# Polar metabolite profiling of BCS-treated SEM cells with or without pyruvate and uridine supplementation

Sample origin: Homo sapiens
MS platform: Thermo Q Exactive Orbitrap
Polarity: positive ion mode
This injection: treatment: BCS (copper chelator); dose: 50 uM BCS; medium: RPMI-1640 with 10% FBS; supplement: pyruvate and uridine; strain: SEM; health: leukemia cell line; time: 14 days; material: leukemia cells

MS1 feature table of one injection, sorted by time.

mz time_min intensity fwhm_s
199.118 3.57 6.9e4 10
158.190 3.57 6.6e4 12
186.076 3.57 6.5e4 53
151.111 3.57 6.3e4 78
267.195 3.57 6.2e4 33
103.075 3.57 5.4e4 12
85.028 3.57 5.2e4 16
219.174 3.57 5.1e4 154
129.066 3.57 5.1e4 12
905.887 3.60 2.0e5 27
171.076 3.60 1.8e5 52
102.068 3.60 1.8e5 13
243.054 3.60 1.8e5 32
315.087 3.60 1.4e5 13
444.378 3.60 1.3e5 97
194.084 3.60 9.4e4 35
366.073 3.60 8.4e4 29
97.101 3.60 6.5e4 12
169.097 3.60 6.1e4 15
445.925 3.60 5.9e4 7
294.053 3.60 5.9e4 27
288.070 3.60 5.5e4 26
157.068 3.60 5.2e4 43
482.403 3.60 5.2e4 66
136.075 3.60 4.8e4 53
129.043 3.60 4.8e4 13
270.115 3.60 4.8e4 19
175.148 3.60 4.7e4 28
875.911 3.62 5.0e5 26
152.070 3.62 4.4e5 15
201.087 3.62 1.6e5 19
422.975 3.62 8.6e4 47
368.423 3.62 6.4e4 40
157.097 3.62 4.7e4 10
394.350 3.62 4.6e4 13
846.895 3.64 5.8e5 15
302.049 3.64 1.6e5 15
647.454 3.64 1.2e5 147
293.195 3.64 8.8e4 82
530.017 3.64 8.3e4 12
450.965 3.64 7.6e4 24
611.179 3.64 7.2e4 64
438.376 3.64 5.9e4 28
213.148 3.64 4.9e4 26
123.091 3.64 4.8e4 13
381.019 3.67 2.3e5 26
209.101 3.67 1.3e5 47
95.060 3.67 1.0e5 19
247.087 3.67 7.0e4 92
73.065 3.67 6.9e4 183
187.096 3.67 6.5e4 41
730.016 3.67 5.9e4 10
169.122 3.67 5.4e4 97
359.107 3.69 2.1e5 18
480.947 3.69 1.5e5 60
146.117 3.69 1.5e5 16
195.076 3.69 1.4e5 26
385.047 3.69 1.3e5 19
235.007 3.69 1.1e5 10
131.034 3.69 9.9e4 10
150.055 3.69 9.5e4 18
174.076 3.69 9.2e4 21
269.046 3.69 8.3e4 7
336.325 3.69 7.7e4 81
368.262 3.69 6.7e4 47
157.060 3.69 5.9e4 13
227.200 3.69 5.8e4 19
230.247 3.69 5.0e4 7
113.071 3.72 4.9e5 16
203.102 3.72 2.1e5 16
109.076 3.72 1.1e5 16
134.060 3.72 7.9e4 19
377.164 3.72 7.7e4 113
165.065 3.72 6.2e4 18
833.236 3.72 5.2e4 23
283.174 3.72 4.7e4 12
111.055 3.74 2.7e5 13
446.225 3.74 8.3e4 21
442.910 3.74 6.5e4 63
145.072 3.74 5.5e4 9
457.301 3.74 4.2e4 10
446.002 3.77 3.3e5 23
446.017 3.77 1.9e5 57
214.090 3.77 1.9e5 68
168.065 3.77 1.9e5 15
377.143 3.77 8.2e4 18
481.940 3.77 7.0e4 34
208.169 3.77 6.5e4 47
71.085 3.77 5.1e4 81
577.942 3.77 4.3e4 15
449.966 3.79 4.3e5 62
111.493 3.79 1.2e5 75
272.112 3.79 9.2e4 21
286.091 3.79 7.6e4 16
459.973 3.79 5.7e4 18
459.991 3.79 5.4e4 23
178.986 3.79 5.0e4 16
287.221 3.79 4.7e4 37
294.226 3.79 4.2e4 18
127.111 3.79 4.0e4 10
474.007 3.82 3.2e5 66
487.003 3.82 2.2e5 19
221.138 3.82 6.6e4 153
186.148 3.82 5.3e4 43
270.060 3.84 4.5e5 32
226.074 3.84 1.3e5 19
193.001 3.84 9.5e4 94
229.081 3.84 9.1e4 21
297.241 3.84 4.7e4 18
394.350 3.84 4.1e4 26
429.951 3.86 5.6e4 45
175.144 3.86 5.4e4 28
201.023 3.89 7.5e4 18
242.284 3.89 7.3e4 38
446.035 3.89 7.2e4 48
139.111 3.89 5.2e4 26
179.106 3.89 4.2e4 15
830.895 3.89 4.1e4 15
199.026 3.91 2.2e5 21
584.019 3.91 4.7e4 9
154.086 3.91 3.8e4 9
216.122 3.94 5.0e4 41
90.547 3.94 4.1e4 29
311.185 3.94 3.9e4 38
331.146 3.96 1.1e5 19
271.063 3.96 6.9e4 26
162.076 3.96 5.2e4 23
315.121 3.96 4.9e4 13
870.939 3.96 4.5e4 21
344.205 3.96 4.5e4 31
296.205 3.96 3.9e4 10
834.233 3.96 3.8e4 9
445.950 3.99 5.8e5 43
446.946 3.99 8.5e4 45
722.503 3.99 4.2e4 9
175.082 4.01 3.5e5 15
213.087 4.01 2.7e5 50
428.949 4.01 1.9e5 45
191.067 4.01 5.7e4 22
228.122 4.01 5.1e4 50
84.044 4.01 3.9e4 18
230.065 4.04 3.3e5 16
445.925 4.04 1.3e5 47
103.050 4.04 9.2e4 12
155.045 4.04 8.6e4 31
140.107 4.04 6.7e4 18
436.931 4.04 6.5e4 82
245.193 4.04 5.1e4 22
227.200 4.04 4.1e4 13
150.112 4.06 1.3e5 13
115.050 4.06 7.5e4 16
403.303 4.06 7.2e4 126
154.049 4.06 6.9e4 35
214.071 4.06 4.0e4 15
257.112 4.06 3.7e4 18
123.091 4.08 5.5e4 54
282.115 4.08 4.5e4 29
197.117 4.08 4.1e4 16
445.943 4.11 5.8e5 65
449.979 4.11 1.3e5 67
232.081 4.11 1.1e5 18
71.085 4.11 5.8e4 60
159.112 4.11 5.3e4 60
126.055 4.11 4.9e4 31
144.174 4.11 4.9e4 15
285.205 4.11 4.8e4 16
132.065 4.11 4.5e4 22
230.174 4.11 4.4e4 26
216.195 4.11 4.2e4 9
446.026 4.13 1.2e5 40
289.054 4.13 9.9e4 15
258.073 4.13 5.6e4 66
308.278 4.13 5.1e4 25
212.055 4.13 4.7e4 12
90.547 4.13 4.5e4 22
251.077 4.13 4.3e4 13
180.982 4.13 4.2e4 13
272.185 4.13 3.7e4 21
869.936 4.16 1.2e5 107
304.247 4.16 5.9e4 23
137.046 4.16 5.8e4 19
227.164 4.16 4.9e4 19
141.102 4.16 4.3e4 9
414.027 4.18 1.8e5 12
843.937 4.18 9.3e4 53
569.170 4.18 8.4e4 62
173.055 4.18 5.0e4 26
159.157 4.18 4.8e4 12
161.067 4.18 4.6e4 12
172.169 4.18 4.5e4 16
218.082 4.18 4.1e4 9
197.128 4.21 8.2e4 16
293.174 4.21 6.1e4 37
297.133 4.21 5.9e4 50
125.096 4.21 5.5e4 12
531.408 4.21 4.2e4 18
243.060 4.21 3.9e4 18
283.189 4.23 6.8e4 29
336.325 4.23 5.2e4 69
285.071 4.23 5.0e4 16
